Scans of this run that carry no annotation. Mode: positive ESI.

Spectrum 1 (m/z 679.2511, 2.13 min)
Masse 337.106 Int. 634 / Masse 338.102 Int. 81 / Masse 365.136 Int. 1000 / Masse 366.141 Int. 276 / Masse 367.149 Int. 57

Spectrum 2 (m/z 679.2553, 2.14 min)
Masse 337.104 Int. 462 / Masse 338.106 Int. 96 / Masse 365.133 Int. 1000 / Masse 366.141 Int. 180 / Masse 367.141 Int. 61

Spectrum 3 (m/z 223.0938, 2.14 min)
Masse 179.130 Int. 88 / Masse 181.041 Int. 38 / Masse 195.061 Int. 38 / Masse 198.978 Int. 51 / Masse 205.091 Int. 49 / Masse 206.100 Int. 20 / Masse 206.133 Int. 45 / Masse 207.046 Int. 37 / Masse 213.972 Int. 39 / Masse 221.044 Int. 48 / Masse 223.093 Int. 1000

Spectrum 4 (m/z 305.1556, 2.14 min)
Masse 105.038 Int. 97 / Masse 105.071 Int. 158 / Masse 137.056 Int. 197 / Masse 138.035 Int. 171 / Masse 163.044 Int. 93 / Masse 181.047 Int. 87 / Masse 198.052 Int. 102 / Masse 209.097 Int. 102 / Masse 238.150 Int. 130 / Masse 257.043 Int. 104 / Masse 263.079 Int. 87 / Masse 285.076 Int. 151 / Masse 303.096 Int. 113 / Masse 305.152 Int. 1000

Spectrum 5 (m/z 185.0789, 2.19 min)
Masse 86.063 Int. 199 / Masse 97.067 Int. 139 / Masse 113.060 Int. 113 / Masse 120.072 Int. 120 / Masse 121.106 Int. 115 / Masse 124.992 Int. 84 / Masse 125.056 Int. 118 / Masse 151.074 Int. 125 / Masse 153.038 Int. 125 / Masse 153.060 Int. 454 / Masse 154.052 Int. 130 / Masse 168.101 Int. 204 / Masse 183.023 Int. 62 / Masse 185.077 Int. 1000

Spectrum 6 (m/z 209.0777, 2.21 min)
Masse 105.038 Int. 80 / Masse 148.959 Int. 47 / Masse 149.061 Int. 190 / Masse 151.114 Int. 42 / Masse 166.061 Int. 41 / Masse 167.098 Int. 36 / Masse 178.064 Int. 38 / Masse 193.062 Int. 44 / Masse 194.059 Int. 161 / Masse 209.077 Int. 1000

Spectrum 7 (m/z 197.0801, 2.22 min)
Masse 97.063 Int. 96 / Masse 119.046 Int. 57 / Masse 123.080 Int. 73 / Masse 125.062 Int. 66 / Masse 138.011 Int. 74 / Masse 139.077 Int. 62 / Masse 139.105 Int. 86 / Masse 151.037 Int. 290 / Masse 161.096 Int. 86 / Masse 179.036 Int. 88 / Masse 179.068 Int. 93 / Masse 181.087 Int. 192 / Masse 182.066 Int. 132 / Masse 197.078 Int. 1000

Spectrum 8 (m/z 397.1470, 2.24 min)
Masse 149.042 Int. 49 / Masse 187.101 Int. 53 / Masse 196.112 Int. 45 / Masse 197.084 Int. 54 / Masse 204.012 Int. 43 / Masse 209.077 Int. 424 / Masse 211.082 Int. 62 / Masse 221.046 Int. 61 / Masse 234.061 Int. 113 / Masse 235.083 Int. 147 / Masse 237.102 Int. 56 / Masse 253.106 Int. 51 / Masse 261.115 Int. 51 / Masse 397.144 Int. 1000

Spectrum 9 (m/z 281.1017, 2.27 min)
Masse 142.990 Int. 410 / Masse 169.060 Int. 393 / Masse 172.021 Int. 421 / Masse 179.063 Int. 404 / Masse 185.084 Int. 770 / Masse 187.051 Int. 534 / Masse 189.023 Int. 393 / Masse 195.078 Int. 641 / Masse 221.073 Int. 511 / Masse 233.021 Int. 371 / Masse 247.244 Int. 399 / Masse 263.088 Int. 568 / Masse 277.075 Int. 511 / Masse 281.100 Int. 1000

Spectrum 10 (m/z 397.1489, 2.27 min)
Masse 165.062 Int. 313 / Masse 167.055 Int. 313 / Masse 167.074 Int. 287 / Masse 185.094 Int. 256 / Masse 195.104 Int. 296 / Masse 199.093 Int. 226 / Masse 209.077 Int. 1000 / Masse 211.092 Int. 287 / Masse 215.018 Int. 226 / Masse 221.103 Int. 256 / Masse 275.116 Int. 291 / Masse 373.082 Int. 265 / Masse 381.086 Int. 243 / Masse 395.136 Int. 500

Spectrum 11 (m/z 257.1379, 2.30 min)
Masse 133.064 Int. 816 / Masse 137.059 Int. 881 / Masse 138.065 Int. 490 / Masse 165.094 Int. 617 / Masse 166.101 Int. 280 / Masse 177.094 Int. 276 / Masse 183.098 Int. 1000 / Masse 185.068 Int. 253 / Masse 199.091 Int. 184 / Masse 203.090 Int. 299 / Masse 215.136 Int. 184 / Masse 220.212 Int. 169 / Masse 239.131 Int. 682 / Masse 241.138 Int. 280

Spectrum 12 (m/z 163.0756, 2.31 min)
Masse 105.033 Int. 453 / Masse 163.074 Int. 1000

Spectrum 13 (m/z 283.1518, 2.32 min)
Masse 99.079 Int. 193 / Masse 105.025 Int. 154 / Masse 167.050 Int. 133 / Masse 205.085 Int. 159 / Masse 227.216 Int. 138 / Masse 247.219 Int. 113 / Masse 265.081 Int. 166 / Masse 265.145 Int. 112 / Masse 265.251 Int. 181 / Masse 267.124 Int. 133 / Masse 268.024 Int. 138 / Masse 281.085 Int. 124 / Masse 281.134 Int. 200 / Masse 283.149 Int. 1000

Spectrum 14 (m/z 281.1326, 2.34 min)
Masse 99.109 Int. 72 / Masse 101.024 Int. 91 / Masse 165.056 Int. 78 / Masse 165.083 Int. 82 / Masse 177.055 Int. 80 / Masse 181.158 Int. 90 / Masse 183.092 Int. 75 / Masse 247.098 Int. 89 / Masse 258.788 Int. 93 / Masse 263.122 Int. 111 / Masse 265.220 Int. 98 / Masse 272.760 Int. 77 / Masse 279.106 Int. 92 / Masse 281.133 Int. 1000

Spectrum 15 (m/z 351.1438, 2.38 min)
Masse 196.090 Int. 254 / Masse 209.078 Int. 277 / Masse 228.075 Int. 248 / Masse 239.106 Int. 580 / Masse 243.061 Int. 292 / Masse 248.079 Int. 230 / Masse 269.116 Int. 239 / Masse 283.074 Int. 274 / Masse 283.097 Int. 230 / Masse 303.131 Int. 254 / Masse 315.120 Int. 645 / Masse 329.050 Int. 297 / Masse 333.136 Int. 717 / Masse 349.180 Int. 1000

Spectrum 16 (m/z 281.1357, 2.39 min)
Masse 95.086 Int. 55 / Masse 113.090 Int. 51 / Masse 115.077 Int. 63 / Masse 124.088 Int. 60 / Masse 148.032 Int. 63 / Masse 199.185 Int. 54 / Masse 204.043 Int. 48 / Masse 205.040 Int. 100 / Masse 207.063 Int. 62 / Masse 247.136 Int. 69 / Masse 265.139 Int. 133 / Masse 279.098 Int. 102 / Masse 279.124 Int. 73 / Masse 281.134 Int. 1000

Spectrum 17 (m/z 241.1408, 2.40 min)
Masse 81.074 Int. 68 / Masse 99.042 Int. 77 / Masse 119.089 Int. 70 / Masse 127.073 Int. 77 / Masse 129.061 Int. 65 / Masse 151.072 Int. 75 / Masse 163.115 Int. 57 / Masse 164.076 Int. 85 / Masse 174.970 Int. 69 / Masse 181.090 Int. 58 / Masse 183.177 Int. 58 / Masse 187.091 Int. 78 / Masse 223.143 Int. 63 / Masse 241.139 Int. 1000

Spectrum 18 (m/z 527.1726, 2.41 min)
Masse 185.040 Int. 85 / Masse 267.137 Int. 63 / Masse 283.152 Int. 48 / Masse 329.090 Int. 93 / Masse 337.072 Int. 56 / Masse 337.106 Int. 260 / Masse 338.113 Int. 198 / Masse 339.098 Int. 72 / Masse 339.118 Int. 62 / Masse 339.151 Int. 52 / Masse 340.095 Int. 49 / Masse 465.149 Int. 80 / Masse 467.117 Int. 45 / Masse 527.166 Int. 1000

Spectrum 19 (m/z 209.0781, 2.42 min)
Masse 98.129 Int. 10 / Masse 105.029 Int. 12 / Masse 149.066 Int. 73 / Masse 164.109 Int. 23 / Masse 167.109 Int. 17 / Masse 173.116 Int. 19 / Masse 178.061 Int. 12 / Masse 181.081 Int. 15 / Masse 190.128 Int. 21 / Masse 191.068 Int. 24 / Masse 191.145 Int. 21 / Masse 193.048 Int. 15 / Masse 202.961 Int. 29 / Masse 209.078 Int. 1000

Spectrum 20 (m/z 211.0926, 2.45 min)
Masse 105.033 Int. 480 / Masse 110.069 Int. 70 / Masse 131.046 Int. 61 / Masse 148.078 Int. 107 / Masse 149.057 Int. 682 / Masse 153.096 Int. 73 / Masse 167.071 Int. 74 / Masse 171.113 Int. 80 / Masse 192.067 Int. 67 / Masse 192.106 Int. 74 / Masse 193.089 Int. 185 / Masse 195.095 Int. 63 / Masse 199.065 Int. 63 / Masse 211.090 Int. 1000

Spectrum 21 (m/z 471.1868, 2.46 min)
Masse 103.041 Int. 52 / Masse 180.075 Int. 51 / Masse 181.037 Int. 89 / Masse 183.104 Int. 58 / Masse 202.107 Int. 52 / Masse 233.089 Int. 66 / Masse 234.094 Int. 64 / Masse 245.075 Int. 62 / Masse 259.079 Int. 59 / Masse 261.109 Int. 150 / Masse 283.138 Int. 86 / Masse 284.140 Int. 62 / Masse 290.066 Int. 54 / Masse 471.180 Int. 1000

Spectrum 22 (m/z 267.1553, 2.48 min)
Masse 159.074 Int. 68 / Masse 163.071 Int. 63 / Masse 167.105 Int. 99 / Masse 183.057 Int. 77 / Masse 191.107 Int. 74 / Masse 200.963 Int. 68 / Masse 201.041 Int. 58 / Masse 231.150 Int. 81 / Masse 249.085 Int. 65 / Masse 249.108 Int. 303 / Masse 249.148 Int. 73 / Masse 249.223 Int. 64 / Masse 251.131 Int. 119 / Masse 267.153 Int. 1000

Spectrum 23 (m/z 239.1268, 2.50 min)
Masse 105.032 Int. 511 / Masse 117.091 Int. 220 / Masse 137.064 Int. 300 / Masse 150.060 Int. 220 / Masse 163.065 Int. 1000 / Masse 165.082 Int. 327 / Masse 177.098 Int. 363 / Masse 179.072 Int. 291 / Masse 193.124 Int. 184 / Masse 195.046 Int. 193 / Masse 195.132 Int. 336 / Masse 197.009 Int. 265 / Masse 221.118 Int. 260 / Masse 223.139 Int. 368

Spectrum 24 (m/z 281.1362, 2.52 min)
Masse 121.101 Int. 60 / Masse 127.108 Int. 45 / Masse 129.059 Int. 49 / Masse 135.115 Int. 45 / Masse 163.112 Int. 51 / Masse 169.078 Int. 42 / Masse 224.095 Int. 49 / Masse 226.039 Int. 47 / Masse 241.078 Int. 48 / Masse 264.234 Int. 42 / Masse 265.087 Int. 75 / Masse 265.144 Int. 199 / Masse 265.249 Int. 126 / Masse 281.136 Int. 1000

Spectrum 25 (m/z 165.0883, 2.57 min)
Masse 97.059 Int. 80 / Masse 100.991 Int. 51 / Masse 107.031 Int. 96 / Masse 107.088 Int. 76 / Masse 121.070 Int. 104 / Masse 133.065 Int. 36 / Masse 137.058 Int. 75 / Masse 147.093 Int. 61 / Masse 165.092 Int. 1000

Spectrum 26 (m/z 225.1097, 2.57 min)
Masse 99.047 Int. 474 / Masse 125.095 Int. 603 / Masse 159.978 Int. 667 / Masse 165.100 Int. 1000 / Masse 165.125 Int. 525 / Masse 166.055 Int. 718 / Masse 173.121 Int. 385 / Masse 183.060 Int. 936 / Masse 185.014 Int. 525 / Masse 207.107 Int. 833 / Masse 208.851 Int. 244 / Masse 209.161 Int. 513 / Masse 211.026 Int. 474 / Masse 211.042 Int. 551

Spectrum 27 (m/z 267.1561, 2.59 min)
Masse 95.089 Int. 48 / Masse 97.091 Int. 39 / Masse 139.106 Int. 56 / Masse 149.087 Int. 43 / Masse 159.114 Int. 45 / Masse 162.056 Int. 50 / Masse 167.110 Int. 71 / Masse 169.049 Int. 72 / Masse 180.103 Int. 46 / Masse 231.130 Int. 42 / Masse 233.067 Int. 40 / Masse 238.148 Int. 45 / Masse 249.118 Int. 110 / Masse 267.153 Int. 1000

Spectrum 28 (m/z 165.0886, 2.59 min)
Masse 84.946 Int. 44 / Masse 100.993 Int. 170 / Masse 124.071 Int. 246 / Masse 143.997 Int. 320 / Masse 145.020 Int. 109 / Masse 148.060 Int. 147 / Masse 165.087 Int. 1000

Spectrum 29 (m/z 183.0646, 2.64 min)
Masse 77.036 Int. 41 / Masse 95.038 Int. 110 / Masse 107.085 Int. 70 / Masse 123.040 Int. 254 / Masse 123.075 Int. 68 / Masse 137.095 Int. 59 / Masse 139.112 Int. 47 / Masse 148.974 Int. 36 / Masse 155.067 Int. 190 / Masse 159.963 Int. 44 / Masse 165.092 Int. 98 / Masse 167.098 Int. 59 / Masse 167.113 Int. 58 / Masse 183.063 Int. 1000

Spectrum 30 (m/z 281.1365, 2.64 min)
Masse 113.020 Int. 82 / Masse 166.077 Int. 69 / Masse 173.120 Int. 70 / Masse 177.106 Int. 93 / Masse 204.072 Int. 84 / Masse 231.058 Int. 186 / Masse 247.136 Int. 70 / Masse 249.049 Int. 117 / Masse 259.000 Int. 77 / Masse 263.119 Int. 100 / Masse 265.133 Int. 88 / Masse 279.115 Int. 95 / Masse 279.133 Int. 90 / Masse 281.136 Int. 1000

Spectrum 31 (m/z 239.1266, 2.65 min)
Masse 105.033 Int. 335 / Masse 116.962 Int. 96 / Masse 117.059 Int. 105 / Masse 117.089 Int. 234 / Masse 163.051 Int. 130 / Masse 163.077 Int. 471 / Masse 166.071 Int. 178 / Masse 192.146 Int. 100 / Masse 198.107 Int. 132 / Masse 205.126 Int. 161 / Masse 207.087 Int. 186 / Masse 221.054 Int. 125 / Masse 221.099 Int. 117 / Masse 239.123 Int. 1000

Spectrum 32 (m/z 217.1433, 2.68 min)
Masse 94.044 Int. 126 / Masse 95.047 Int. 97 / Masse 97.098 Int. 214 / Masse 105.034 Int. 167 / Masse 143.112 Int. 138 / Masse 162.964 Int. 93 / Masse 183.128 Int. 76 / Masse 215.016 Int. 52 / Masse 217.141 Int. 1000

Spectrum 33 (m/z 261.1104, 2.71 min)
Masse 125.080 Int. 740 / Masse 127.078 Int. 597 / Masse 128.076 Int. 883 / Masse 142.028 Int. 610 / Masse 163.077 Int. 986 / Masse 171.064 Int. 1000 / Masse 197.018 Int. 532 / Masse 204.090 Int. 714 / Masse 209.127 Int. 740 / Masse 230.056 Int. 571 / Masse 234.745 Int. 545 / Masse 237.073 Int. 558 / Masse 243.152 Int. 935 / Masse 259.158 Int. 779

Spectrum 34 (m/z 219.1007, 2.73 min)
Masse 105.038 Int. 229 / Masse 131.084 Int. 164 / Masse 141.065 Int. 129 / Masse 159.074 Int. 145 / Masse 161.100 Int. 156 / Masse 169.061 Int. 124 / Masse 173.061 Int. 311 / Masse 174.066 Int. 304 / Masse 187.027 Int. 138 / Masse 189.049 Int. 145 / Masse 189.086 Int. 610 / Masse 209.045 Int. 143 / Masse 215.026 Int. 126 / Masse 219.097 Int. 1000

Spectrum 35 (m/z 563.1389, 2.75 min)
Masse 169.199 Int. 85 / Masse 251.113 Int. 84 / Masse 261.102 Int. 76 / Masse 267.161 Int. 147 / Masse 305.145 Int. 101 / Masse 321.106 Int. 133 / Masse 321.132 Int. 133 / Masse 337.097 Int. 315 / Masse 338.099 Int. 137 / Masse 353.078 Int. 127 / Masse 365.095 Int. 78 / Masse 365.137 Int. 163 / Masse 366.144 Int. 116 / Masse 563.136 Int. 1000

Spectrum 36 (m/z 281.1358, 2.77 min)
Masse 95.076 Int. 28 / Masse 99.045 Int. 26 / Masse 111.116 Int. 26 / Masse 125.041 Int. 26 / Masse 125.096 Int. 32 / Masse 131.091 Int. 28 / Masse 139.037 Int. 40 / Masse 165.090 Int. 30 / Masse 223.069 Int. 27 / Masse 233.114 Int. 28 / Masse 264.129 Int. 41 / Masse 265.133 Int. 51 / Masse 279.159 Int. 31 / Masse 281.136 Int. 1000

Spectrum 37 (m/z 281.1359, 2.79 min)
Masse 105.036 Int. 41 / Masse 135.110 Int. 43 / Masse 149.111 Int. 43 / Masse 162.061 Int. 41 / Masse 165.083 Int. 54 / Masse 167.140 Int. 45 / Masse 215.038 Int. 39 / Masse 223.099 Int. 43 / Masse 225.082 Int. 45 / Masse 247.142 Int. 44 / Masse 251.132 Int. 61 / Masse 261.082 Int. 41 / Masse 265.053 Int. 53 / Masse 281.136 Int. 1000

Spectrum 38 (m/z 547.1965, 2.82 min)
Masse 233.052 Int. 65 / Masse 233.080 Int. 131 / Masse 265.134 Int. 40 / Masse 307.144 Int. 74 / Masse 323.125 Int. 47 / Masse 337.020 Int. 56 / Masse 337.107 Int. 1000 / Masse 338.064 Int. 56 / Masse 338.111 Int. 131 / Masse 339.105 Int. 61 / Masse 365.135 Int. 75

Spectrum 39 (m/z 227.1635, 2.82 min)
Masse 127.086 Int. 232 / Masse 137.098 Int. 201 / Masse 151.103 Int. 378 / Masse 165.054 Int. 309 / Masse 169.136 Int. 220 / Masse 192.149 Int. 208 / Masse 195.105 Int. 224 / Masse 208.124 Int. 259 / Masse 209.113 Int. 371 / Masse 209.151 Int. 1000 / Masse 210.155 Int. 367 / Masse 211.092 Int. 224 / Masse 211.128 Int. 197 / Masse 227.161 Int. 980

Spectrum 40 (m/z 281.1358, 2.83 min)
Masse 97.067 Int. 181 / Masse 105.033 Int. 133 / Masse 112.097 Int. 130 / Masse 123.044 Int. 339 / Masse 165.097 Int. 141 / Masse 183.104 Int. 177 / Masse 196.141 Int. 147 / Masse 213.169 Int. 135 / Masse 247.143 Int. 154 / Masse 265.009 Int. 143 / Masse 265.123 Int. 526 / Masse 269.117 Int. 147 / Masse 279.139 Int. 246 / Masse 281.133 Int. 1000

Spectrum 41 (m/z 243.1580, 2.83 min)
Masse 95.056 Int. 364 / Masse 99.046 Int. 418 / Masse 101.069 Int. 412 / Masse 124.086 Int. 406 / Masse 125.093 Int. 364 / Masse 143.113 Int. 376 / Masse 150.992 Int. 382 / Masse 161.096 Int. 612 / Masse 183.102 Int. 619 / Masse 207.086 Int. 491 / Masse 207.134 Int. 430 / Masse 225.100 Int. 412 / Masse 225.146 Int. 958 / Masse 243.161 Int. 1000

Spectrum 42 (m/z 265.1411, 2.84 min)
Masse 99.033 Int. 33 / Masse 105.031 Int. 35 / Masse 109.065 Int. 38 / Masse 111.057 Int. 31 / Masse 157.064 Int. 30 / Masse 159.051 Int. 30 / Masse 160.993 Int. 33 / Masse 189.091 Int. 53 / Masse 207.100 Int. 29 / Masse 223.099 Int. 30 / Masse 247.129 Int. 37 / Masse 249.114 Int. 333 / Masse 263.121 Int. 37 / Masse 265.141 Int. 1000

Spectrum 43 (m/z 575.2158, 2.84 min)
Masse 211.068 Int. 56 / Masse 261.110 Int. 250 / Masse 262.109 Int. 60 / Masse 265.137 Int. 81 / Masse 335.123 Int. 60 / Masse 337.107 Int. 625 / Masse 338.116 Int. 140 / Masse 343.107 Int. 62 / Masse 351.180 Int. 83 / Masse 365.137 Int. 461 / Masse 366.140 Int. 240 / Masse 367.091 Int. 56 / Masse 367.171 Int. 62 / Masse 575.214 Int. 1000

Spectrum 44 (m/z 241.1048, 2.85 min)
Masse 99.040 Int. 1000 / Masse 119.061 Int. 536 / Masse 123.085 Int. 520 / Masse 125.093 Int. 685 / Masse 143.105 Int. 465 / Masse 161.096 Int. 803 / Masse 169.090 Int. 441 / Masse 177.138 Int. 662 / Masse 183.105 Int. 622 / Masse 189.131 Int. 583 / Masse 205.124 Int. 472 / Masse 207.104 Int. 559 / Masse 223.128 Int. 732 / Masse 225.113 Int. 504

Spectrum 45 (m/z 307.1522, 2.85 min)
Masse 117.084 Int. 78 / Masse 153.103 Int. 90 / Masse 155.098 Int. 121 / Masse 178.992 Int. 77 / Masse 180.080 Int. 78 / Masse 185.103 Int. 82 / Masse 203.045 Int. 75 / Masse 233.128 Int. 75 / Masse 234.083 Int. 108 / Masse 249.108 Int. 101 / Masse 265.144 Int. 97 / Masse 289.148 Int. 124 / Masse 305.151 Int. 85 / Masse 307.153 Int. 1000

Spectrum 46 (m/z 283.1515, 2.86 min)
Masse 123.042 Int. 739 / Masse 167.052 Int. 125 / Masse 167.140 Int. 103 / Masse 171.146 Int. 99 / Masse 177.160 Int. 127 / Masse 181.050 Int. 181 / Masse 183.105 Int. 109 / Masse 207.095 Int. 95 / Masse 225.114 Int. 158 / Masse 247.238 Int. 86 / Masse 265.140 Int. 282 / Masse 266.145 Int. 117 / Masse 281.137 Int. 160 / Masse 283.147 Int. 1000

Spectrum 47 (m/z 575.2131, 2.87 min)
Masse 233.085 Int. 121 / Masse 237.042 Int. 96 / Masse 249.111 Int. 118 / Masse 261.110 Int. 610 / Masse 262.116 Int. 144 / Masse 263.127 Int. 100 / Masse 267.150 Int. 105 / Masse 321.105 Int. 132 / Masse 337.104 Int. 1000 / Masse 365.137 Int. 931 / Masse 366.150 Int. 112 / Masse 381.162 Int. 147 / Masse 387.034 Int. 105 / Masse 572.328 Int. 192

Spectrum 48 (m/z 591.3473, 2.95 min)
Masse 89.053 Int. 283 / Masse 133.084 Int. 1000 / Masse 177.110 Int. 945 / Masse 181.042 Int. 308 / Masse 198.083 Int. 291 / Masse 227.156 Int. 283 / Masse 265.160 Int. 266 / Masse 267.159 Int. 641 / Masse 279.109 Int. 295 / Masse 283.174 Int. 299 / Masse 337.099 Int. 274 / Masse 431.210 Int. 274 / Masse 473.193 Int. 299 / Masse 503.311 Int. 312

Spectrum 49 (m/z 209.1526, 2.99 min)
Masse 99.042 Int. 197 / Masse 105.035 Int. 836 / Masse 109.098 Int. 163 / Masse 119.086 Int. 277 / Masse 123.080 Int. 220 / Masse 127.078 Int. 207 / Masse 127.107 Int. 580 / Masse 133.099 Int. 177 / Masse 143.071 Int. 167 / Masse 149.063 Int. 1000 / Masse 151.115 Int. 427 / Masse 159.028 Int. 207 / Masse 191.145 Int. 313 / Masse 209.151 Int. 900

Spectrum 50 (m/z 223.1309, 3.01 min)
Masse 95.084 Int. 51 / Masse 125.102 Int. 47 / Masse 128.034 Int. 45 / Masse 139.111 Int. 46 / Masse 149.029 Int. 65 / Masse 159.074 Int. 46 / Masse 174.978 Int. 70 / Masse 181.021 Int. 43 / Masse 181.123 Int. 54 / Masse 189.100 Int. 48 / Masse 200.072 Int. 88 / Masse 205.029 Int. 47 / Masse 217.076 Int. 46 / Masse 223.129 Int. 1000

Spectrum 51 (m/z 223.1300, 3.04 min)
Masse 125.096 Int. 78 / Masse 133.067 Int. 101 / Masse 149.093 Int. 70 / Masse 163.105 Int. 65 / Masse 167.071 Int. 78 / Masse 177.102 Int. 91 / Masse 178.983 Int. 62 / Masse 179.106 Int. 208 / Masse 187.111 Int. 61 / Masse 189.075 Int. 66 / Masse 205.112 Int. 65 / Masse 207.123 Int. 75 / Masse 221.028 Int. 88 / Masse 223.128 Int. 1000

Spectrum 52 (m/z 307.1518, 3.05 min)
Masse 99.045 Int. 21 / Masse 121.090 Int. 22 / Masse 149.031 Int. 23 / Masse 151.028 Int. 22 / Masse 161.090 Int. 22 / Masse 181.126 Int. 21 / Masse 217.055 Int. 22 / Masse 223.129 Int. 25 / Masse 262.099 Int. 21 / Masse 287.101 Int. 27 / Masse 289.141 Int. 67 / Masse 290.147 Int. 33 / Masse 305.130 Int. 48 / Masse 307.150 Int. 1000

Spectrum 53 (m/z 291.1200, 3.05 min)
Masse 105.070 Int. 43 / Masse 111.080 Int. 41 / Masse 119.109 Int. 36 / Masse 189.130 Int. 35 / Masse 199.097 Int. 37 / Masse 237.161 Int. 37 / Masse 250.110 Int. 36 / Masse 251.111 Int. 37 / Masse 255.057 Int. 44 / Masse 273.188 Int. 46 / Masse 280.110 Int. 39 / Masse 289.072 Int. 52 / Masse 289.096 Int. 36 / Masse 291.122 Int. 1000

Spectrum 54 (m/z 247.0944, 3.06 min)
Masse 88.117 Int. 55 / Masse 103.050 Int. 48 / Masse 149.053 Int. 45 / Masse 161.007 Int. 52 / Masse 187.053 Int. 60 / Masse 219.089 Int. 43 / Masse 230.053 Int. 39 / Masse 231.140 Int. 92 / Masse 236.059 Int. 53 / Masse 247.094 Int. 1000

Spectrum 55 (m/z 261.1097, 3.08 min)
Masse 107.089 Int. 38 / Masse 153.083 Int. 42 / Masse 161.162 Int. 38 / Masse 166.142 Int. 32 / Masse 189.071 Int. 38 / Masse 189.109 Int. 36 / Masse 207.135 Int. 120 / Masse 209.164 Int. 35 / Masse 217.115 Int. 44 / Masse 225.148 Int. 406 / Masse 227.126 Int. 61 / Masse 243.153 Int. 64 / Masse 245.139 Int. 68 / Masse 261.110 Int. 1000

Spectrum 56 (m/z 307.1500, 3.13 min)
Masse 143.099 Int. 17 / Masse 165.127 Int. 16 / Masse 173.106 Int. 19 / Masse 181.044 Int. 16 / Masse 184.102 Int. 22 / Masse 199.068 Int. 16 / Masse 239.057 Int. 21 / Masse 260.080 Int. 16 / Masse 261.085 Int. 20 / Masse 289.148 Int. 30 / Masse 291.151 Int. 27 / Masse 305.096 Int. 17 / Masse 305.148 Int. 73 / Masse 307.151 Int. 1000

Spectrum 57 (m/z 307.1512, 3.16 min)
Masse 107.046 Int. 35 / Masse 163.050 Int. 34 / Masse 167.089 Int. 35 / Masse 181.049 Int. 47 / Masse 181.126 Int. 38 / Masse 225.067 Int. 34 / Masse 231.126 Int. 34 / Masse 271.209 Int. 36 / Masse 273.144 Int. 41 / Masse 283.008 Int. 34 / Masse 285.048 Int. 51 / Masse 289.133 Int. 33 / Masse 305.140 Int. 62 / Masse 307.149 Int. 1000

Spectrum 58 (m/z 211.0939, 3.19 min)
Masse 84.958 Int. 40 / Masse 96.044 Int. 40 / Masse 97.059 Int. 45 / Masse 105.032 Int. 187 / Masse 123.045 Int. 42 / Masse 124.168 Int. 44 / Masse 137.104 Int. 55 / Masse 149.015 Int. 51 / Masse 149.059 Int. 548 / Masse 150.054 Int. 42 / Masse 175.137 Int. 41 / Masse 193.130 Int. 41 / Masse 199.061 Int. 43 / Masse 211.091 Int. 1000

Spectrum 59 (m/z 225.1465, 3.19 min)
Masse 123.087 Int. 44 / Masse 127.118 Int. 38 / Masse 135.084 Int. 46 / Masse 135.114 Int. 39 / Masse 137.096 Int. 40 / Masse 163.103 Int. 42 / Masse 165.081 Int. 40 / Masse 191.107 Int. 62 / Masse 206.075 Int. 47 / Masse 207.138 Int. 211 / Masse 208.142 Int. 68 / Masse 209.132 Int. 81 / Masse 223.095 Int. 46 / Masse 225.145 Int. 1000

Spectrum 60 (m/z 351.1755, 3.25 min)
Masse 105.033 Int. 65 / Masse 106.042 Int. 48 / Masse 195.070 Int. 57 / Masse 199.074 Int. 53 / Masse 207.029 Int. 68 / Masse 217.152 Int. 53 / Masse 221.091 Int. 61 / Masse 230.046 Int. 49 / Masse 323.989 Int. 61 / Masse 327.161 Int. 72 / Masse 333.175 Int. 64 / Masse 349.172 Int. 155 / Masse 349.205 Int. 119 / Masse 351.178 Int. 1000

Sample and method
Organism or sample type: Homo sapiens
Acquired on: maXis
Preparation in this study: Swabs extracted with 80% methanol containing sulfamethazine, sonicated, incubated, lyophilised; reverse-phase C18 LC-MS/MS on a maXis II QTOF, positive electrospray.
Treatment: decomposition of donor body outdoors
Method: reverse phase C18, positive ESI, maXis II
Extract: 80% methanol
Material: skin swab
Clinical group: deceased
Dataset: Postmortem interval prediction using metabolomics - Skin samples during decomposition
